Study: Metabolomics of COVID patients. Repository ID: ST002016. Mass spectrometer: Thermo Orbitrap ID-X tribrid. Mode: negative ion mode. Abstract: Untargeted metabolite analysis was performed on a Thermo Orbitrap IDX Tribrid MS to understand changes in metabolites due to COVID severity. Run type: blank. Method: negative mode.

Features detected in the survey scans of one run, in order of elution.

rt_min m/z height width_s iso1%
10.38 257.1700 7.2e4 15 -
10.38 504.9992 4.2e4 22 -
10.38 402.9919 3.8e4 24 -
10.38 537.0051 3.3e4 20 -
10.38 371.0059 3.1e4 25 -
10.38 451.0092 3.1e4 17 -
10.38 428.9877 2.9e4 18 -
10.38 412.9948 2.9e4 21 -
10.38 130.9441 2.9e4 6 -
10.38 479.0032 2.6e4 18 -
10.38 94.9930 2.6e4 25 -
10.38 525.0054 2.4e4 16 -
10.38 496.9935 2.3e4 15 -
10.38 549.0050 2.3e4 22 -
10.38 411.0170 2.2e4 7 -
10.38 309.0943 2.2e4 31 -
10.38 330.9926 2.2e4 16 -
10.38 542.9957 2.1e4 3 -
10.38 261.0097 2.1e4 18 -
10.38 356.9710 2.8e4 15 -
10.38 488.9875 2.3e4 17 -
10.38 215.0875 2.2e4 8 -
10.38 581.0104 2.0e4 9 -
10.38 284.8711 1.9e4 5 -
10.38 491.0222 1.8e4 11 -
10.39 303.1928 2.7e4 16 -
10.39 491.0031 2.1e4 9 -
10.39 433.0191 2.0e4 14 -
10.39 341.1713 1.9e4 15 -
10.39 232.9988 1.8e4 4 -
10.39 597.0046 1.7e4 5 -
10.40 287.2163 7.1e4 15 -
10.40 381.0072 2.9e4 18 -
10.40 306.9922 2.1e4 19 -
10.40 413.0130 2.1e4 4 -
10.40 567.0148 1.9e4 11 -
10.40 390.9724 1.9e4 12 -
10.41 390.9922 5.8e4 41 -
10.41 334.9860 5.1e4 20 -
10.41 340.9763 3.8e4 18 -
10.41 449.0129 3.6e4 14 -
10.41 343.2047 3.5e4 22 -
10.41 360.9825 3.4e4 15 -
10.41 448.9935 3.2e4 17 -
10.41 429.0071 3.1e4 25 -
10.41 519.0147 3.1e4 26 -
10.41 513.0056 2.9e4 19 -
10.41 533.0303 2.8e4 28 -
10.41 551.0206 2.8e4 23 -
10.41 494.9965 2.7e4 15 -
10.41 320.9706 2.6e4 16 -
10.41 569.0107 2.5e4 25 -
10.41 228.9887 2.5e4 31 -
10.41 315.2105 2.3e4 18 -
10.41 520.9932 2.2e4 3 -
10.41 422.9784 2.1e4 10 -
10.41 489.0056 2.1e4 16 -
10.41 564.9989 2.1e4 5 -
10.41 601.0165 2.0e4 15 -
10.41 348.9827 2.0e4 5 -
10.41 508.9929 1.9e4 11 -
10.41 266.9129 1.9e4 13 -
10.41 227.1601 1.2e5 15 -
10.41 352.9762 3.2e4 14 -
10.41 439.0094 3.0e4 16 -
10.41 269.1697 3.0e4 22 -
10.41 313.1949 2.8e4 20 -
10.41 309.2001 2.6e4 19 -
10.41 477.0064 2.6e4 23 -
10.41 552.9992 2.5e4 4 -
10.41 420.9822 2.5e4 22 -
10.41 384.9821 2.5e4 12 -
10.41 201.1451 2.5e4 18 -
10.41 531.0146 2.4e4 20 -
10.41 533.0111 2.4e4 14 -
10.41 511.0283 2.4e4 12 -
10.41 480.9997 2.3e4 9 -
10.41 495.0157 2.1e4 19 -
10.41 499.0286 2.1e4 14 -
10.41 515.0206 2.0e4 4 -
10.41 465.0437 2.0e4 3 -
10.41 579.0145 2.0e4 10 -
10.41 401.0328 1.9e4 43 -
10.41 515.0399 1.9e4 14 -
10.41 359.2357 1.8e4 8 -
10.41 273.2009 1.7e4 3 -
10.41 335.1822 1.6e4 6 -
10.41 528.2522 1.6e4 3 -
10.42 341.2255 4.4e4 18 -
10.42 456.9996 4.0e4 12 -
10.42 397.1966 3.2e4 28 -
10.42 499.0089 2.9e4 17 -
10.42 301.1952 2.9e4 18 -
10.42 386.9978 2.8e4 18 -
10.42 426.9913 2.6e4 27 -
10.42 516.9991 2.4e4 17 -
10.42 357.2202 2.4e4 21 -
10.42 554.9954 2.2e4 8 -
10.42 532.9932 1.8e4 8 -
10.42 539.0019 1.8e4 6 -
10.42 456.8511 1.7e4 2 -
10.43 367.1502 8.7e4 27 24
10.43 283.1850 5.1e4 24 -
10.43 501.0246 3.2e4 32 -
10.43 474.9900 2.5e4 14 -
10.43 563.0204 2.3e4 11 -
10.43 256.1941 2.2e4 16 -
10.43 222.8358 2.2e4 27 -
10.43 500.9875 2.1e4 30 -
10.43 364.9759 2.0e4 5 -
10.43 311.1792 1.8e4 3 -
10.43 426.9725 1.8e4 3 -
10.43 518.9955 1.8e4 13 -
10.43 215.1603 3.9e4 23 -
10.43 408.9823 3.7e4 20 -
10.43 527.0024 2.3e4 15 -
10.43 413.1911 1.7e4 9 -
10.43 524.9861 1.4e4 3 -
10.44 271.1854 5.5e4 14 -
10.44 245.1522 3.2e4 14 -
10.44 454.9838 2.7e4 18 -
10.44 522.9894 2.5e4 22 -
10.44 244.1579 2.2e4 10 -
10.44 547.0455 2.1e4 5 -
10.44 506.9958 2.0e4 14 -
10.44 234.9945 2.0e4 19 -
10.44 489.0251 1.7e4 2 -
10.45 194.0778 3.1e5 15 10
10.45 472.9935 4.8e4 23 -
10.45 314.2347 3.7e4 15 -
10.45 483.0342 2.4e4 48 -
10.45 385.2509 1.9e4 11 -
10.45 313.1576 1.7e4 3 -
10.45 487.0090 5.2e4 34 -
10.45 403.2431 2.9e4 21 -
10.45 317.2081 2.9e4 16 -
10.45 485.1710 2.1e4 11 -
10.45 587.0009 2.1e4 11 -
10.45 395.0038 2.0e4 5 -
10.45 407.2741 2.0e4 15 -
10.45 427.0106 1.9e4 15 -
10.45 589.0168 1.8e4 3 -
10.45 534.9897 1.7e4 6 -
10.45 521.0111 1.6e4 5 -
10.46 510.9895 2.1e4 8 -
10.46 491.0031 1.7e4 3 -
10.46 215.1239 1.5e4 7 -
10.47 182.9843 4.5e4 28 -
10.48 383.2332 5.1e4 13 -
10.48 410.9788 2.2e4 8 -
10.48 583.0261 2.1e4 14 -
10.48 289.0805 2.1e4 14 -
10.48 253.1751 2.1e4 15 -
10.48 542.9955 1.7e4 6 -
10.48 530.9954 1.7e4 5 -
10.48 398.8776 1.6e4 11 -
10.48 315.2468 4.9e5 13 -
10.48 434.9778 2.1e4 9 -
10.49 267.1540 2.1e4 4 -
10.49 330.8917 1.9e4 105 -
10.49 514.2732 1.6e4 5 -
10.50 259.1675 3.1e4 18 -
10.50 273.1832 2.8e4 29 -
10.50 381.2177 1.8e4 8 -
10.50 313.2313 1.8e5 16 -
10.50 285.2006 1.0e5 16 21
10.50 311.2157 8.5e4 21 -
10.50 331.2234 3.0e4 17 -
10.50 234.1527 2.8e4 14 -
10.50 327.1729 2.2e4 33 -
10.50 566.9953 2.0e4 8 -
10.50 274.9890 1.8e4 5 -
10.50 301.2317 1.5e4 5 -
10.51 316.2502 8.8e4 13 -
10.51 87.0069 2.0e4 120 -
10.51 284.8712 1.7e4 8 -
10.51 198.9944 1.7e4 3 -
10.51 166.9888 1.5e4 3 -
10.51 413.1150 1.5e4 10 -
10.52 229.1756 4.8e4 21 -
10.52 345.2388 2.2e4 19 -
10.52 335.1822 1.9e4 9 -
10.52 379.0113 1.6e4 7 -
10.52 116.9279 3.7e4 8 -
10.52 355.2409 2.4e4 17 -
10.52 424.9942 2.1e4 2 -
10.52 399.2663 1.8e4 11 -
10.53 255.1907 1.4e5 17 -
10.53 427.2970 2.1e4 7 -
10.53 297.0098 1.6e4 5 -
10.54 498.2786 2.1e4 11 -
10.54 341.1886 1.7e4 4 -
10.55 299.2160 4.6e4 17 -
10.55 244.9963 2.1e4 9 -
10.55 312.2191 1.9e4 12 -
10.55 212.9933 1.6e4 5 -
10.55 554.9952 1.5e4 8 -
10.55 434.8624 1.5e4 2 -
10.55 325.0016 1.6e4 3 -
10.55 393.1629 1.6e4 6 -
10.55 290.9807 1.4e4 4 -
10.56 319.0314 1.7e4 4 -
10.56 145.9384 1.6e4 2 -
10.57 222.1530 4.6e4 14 -
10.57 325.2310 3.1e4 18 -
10.57 326.9998 1.9e4 14 -
10.57 429.0270 1.6e4 4 -
10.58 405.2587 3.2e4 26 -
10.58 416.3289 2.7e4 12 -
10.58 266.0973 2.6e4 14 -
10.58 114.9873 1.8e4 9 -
10.58 258.9751 1.7e4 4 -
10.58 227.1237 1.7e4 7 -
10.58 220.9987 1.6e4 4 -
10.58 587.0008 1.6e4 5 -
10.58 441.3123 1.6e4 9 -
10.58 462.9912 1.6e4 5 -
10.58 366.9918 1.3e4 7 -
10.59 233.1494 1.5e5 15 -
10.59 165.0371 5.9e4 12 -
10.59 241.1754 5.8e4 17 -
10.59 149.0062 4.7e4 11 -
10.59 144.9886 1.5e4 4 -
10.59 200.9935 1.5e4 5 -
10.59 386.9981 1.4e4 4 -
10.59 257.2064 5.2e4 22 -
10.59 301.2136 2.5e4 19 -
10.59 369.2563 2.3e4 13 -
10.59 479.0032 2.0e4 5 -
10.60 425.3178 2.5e4 14 -
10.60 353.2617 2.3e4 13 -
10.60 247.1647 2.0e4 6 -
10.60 164.9235 1.5e4 3 -
10.61 221.1497 3.0e5 15 -
10.61 243.1910 6.1e4 16 -
10.61 405.2951 4.4e4 19 -
10.61 383.2717 3.5e4 14 -
10.61 343.2411 3.3e4 19 -
10.61 355.2773 3.1e4 16 -
10.61 267.1905 2.7e4 15 -
10.61 356.9897 2.0e4 12 -
10.61 224.9905 1.9e4 46 -
10.61 339.2077 1.7e4 10 -
10.61 270.9750 1.6e4 6 -
10.61 257.1336 1.5e4 11 -
10.61 438.9911 1.5e4 2 -
10.61 274.9892 1.4e4 6 -
10.61 374.9803 1.4e4 3 -
10.62 367.2771 2.4e4 12 -
10.62 287.1983 2.4e4 22 -
10.62 281.2058 1.9e4 7 -
10.62 429.0270 1.8e4 42 -
10.62 289.0030 1.8e4 4 -
10.62 359.2541 1.6e4 5 -
10.62 342.2207 1.6e4 5 -
10.62 146.9200 1.9e5 33 -
10.62 269.2061 1.6e5 16 18
10.62 285.2371 3.9e4 16 -
10.62 403.2795 2.9e4 24 -
10.62 272.2251 2.9e4 15 -
10.62 262.9889 2.8e4 36 -
10.62 357.2566 2.7e4 17 -
10.62 255.0002 2.3e4 27 -
10.62 315.2289 2.2e4 3 -
10.62 157.0084 2.1e4 5 -
10.62 251.1425 2.1e4 10 -
10.62 431.0228 2.0e4 64 -
10.62 362.8667 1.9e4 13 -
10.62 329.2623 1.7e4 8 -
10.62 560.8740 1.6e4 5 -
10.62 404.9201 1.5e4 4 -
10.63 327.2466 5.8e4 16 -
10.63 112.9849 3.7e4 4 -
10.63 174.9564 2.0e4 5 -
10.63 319.0113 1.6e4 3 -
10.64 293.2056 2.3e4 11 -
10.64 301.0032 1.5e4 6 -
10.64 271.2218 1.6e5 15 -
10.64 241.1391 3.2e4 33 -
10.64 297.2004 2.8e4 12 -
10.64 255.1544 2.0e4 11 -
10.64 230.9830 2.0e4 12 -
10.64 244.9973 1.8e4 14 -
10.64 516.9991 1.7e4 4 -
10.64 365.0157 1.7e4 6 -
10.64 287.0257 1.6e4 4 -
10.64 399.2662 1.5e4 3 -
10.64 561.0245 1.5e4 3 -
10.64 565.0362 1.4e4 6 -
10.65 311.1946 2.0e5 12 24
10.65 250.1392 1.1e5 13 -
10.65 365.2228 3.0e4 16 -
10.65 419.2740 2.8e4 29 -
10.65 371.2720 2.2e4 11 -
10.65 116.9284 2.2e4 5 -
10.65 318.9946 2.1e4 28 -
10.65 205.0046 1.8e4 6 -
10.65 411.3025 1.8e4 6 -
10.65 419.0037 1.7e4 13 -
10.66 367.2385 3.8e4 11 -
10.66 277.0042 2.1e4 37 -
10.66 435.0170 1.6e4 3 -
10.66 395.3078 1.5e4 9 -
10.66 174.9477 1.4e4 5 -
10.66 401.0131 1.4e4 3 -
10.66 381.0078 1.4e4 3 -
10.66 341.2620 2.8e4 21 -
10.66 397.3234 2.4e4 15 -
10.66 338.9994 1.9e4 11 -
10.66 399.0171 1.9e4 9 -
10.66 284.8711 1.8e4 4 -
10.66 297.0100 1.7e4 3 -
10.67 239.0543 1.0e5 11 -
10.67 295.2212 1.0e5 14 26
10.67 311.2521 3.8e4 15 -
10.68 349.0013 1.9e4 10 -
10.68 306.9945 1.5e4 4 -
10.68 382.9861 1.4e4 2 -
10.69 277.1382 1.2e5 22 24
10.69 391.2798 7.4e4 17 28
10.69 283.2215 4.6e4 15 -
10.69 171.0988 2.1e4 18 -
10.69 257.1337 1.6e4 3 -
10.69 222.8358 1.6e4 10 -
10.69 229.0488 1.5e4 8 -
10.69 297.2368 3.5e5 16 20
10.69 239.0619 2.0e5 12 11
10.69 223.0233 9.6e4 13 -
10.69 340.2861 3.1e4 10 -
10.69 371.3084 2.3e4 11 -
10.69 212.9931 2.2e4 18 -
10.69 224.0229 1.8e4 8 -
10.69 406.9858 1.5e4 6 -
10.69 242.1706 1.4e4 4 -
10.69 351.0368 1.3e4 2 -
10.70 333.2127 2.6e4 10 -
10.70 386.9981 1.8e4 3 -
10.70 256.9990 1.8e4 5 -
10.70 398.8778 1.7e4 9 -
10.71 240.0538 1.6e4 7 -
10.71 285.0100 1.6e4 6 -
10.71 315.0202 1.6e4 3 -
10.71 389.2642 6.8e4 19 -
10.71 266.9130 1.6e4 22 -
10.71 413.3182 1.6e4 9 -
10.71 257.1701 1.6e4 2 -
10.71 412.9956 1.5e4 4 -
10.71 289.1228 1.5e4 8 -
10.71 362.9801 1.5e4 11 -
10.72 299.2524 4.4e5 12 19
10.72 369.2929 5.3e4 11 -
10.72 188.9473 2.0e4 22 -
10.72 313.1578 1.8e4 13 -
10.72 395.0051 1.5e4 5 -
10.73 453.2771 2.7e4 38 -
10.73 520.2048 2.4e4 34 -
10.73 385.2874 2.1e4 19 -
10.73 248.9735 1.9e4 16 -
10.73 180.8956 1.7e4 9 -
10.73 150.9129 1.6e4 4 -
10.73 561.0247 1.6e4 4 -
10.73 418.9860 1.5e4 5 -
10.73 176.9481 1.5e4 5 -
10.73 379.0114 1.5e4 7 -
10.73 190.9444 1.4e4 10 -
10.73 229.1029 1.4e4 5 -
10.73 339.2827 1.2e5 11 -
10.73 409.3234 2.2e4 9 -
10.73 397.0214 1.8e4 19 -
10.73 362.9987 1.8e4 16 -
10.73 336.9849 1.7e4 3 -
10.73 429.0073 1.7e4 20 -
10.73 356.9902 1.6e4 4 -
10.73 560.8743 1.6e4 2 -
10.73 393.8851 1.6e4 13 -
10.73 249.0098 1.5e4 10 -
10.74 379.2602 2.8e4 38 -
10.74 362.8667 1.9e4 69 -
10.74 325.8990 1.5e4 5 -
10.74 531.0149 1.4e4 3 -
10.75 264.1545 1.5e4 4 -
10.76 146.9201 2.3e5 8 -
10.76 291.1537 7.9e4 13 -
10.76 220.1419 2.2e4 10 -
10.76 114.9875 1.8e4 3 -
10.76 274.9891 1.5e4 4 -
10.76 140.9927 1.5e4 4 -
10.76 356.1787 4.8e4 8 -
10.76 353.2982 2.5e4 11 -
10.76 467.2762 2.0e4 13 -
10.76 313.2678 1.9e4 13 -
10.76 297.0100 1.9e4 5 -
10.76 150.9311 1.7e4 7 -
10.76 321.0104 1.7e4 14 -
10.76 467.0229 1.5e4 4 -
10.77 145.9384 2.3e4 20 -
10.77 241.1027 2.0e4 37 -
10.77 479.0229 2.0e4 19 -
10.77 467.3640 1.8e4 8 -
10.77 474.2756 1.7e4 6 -
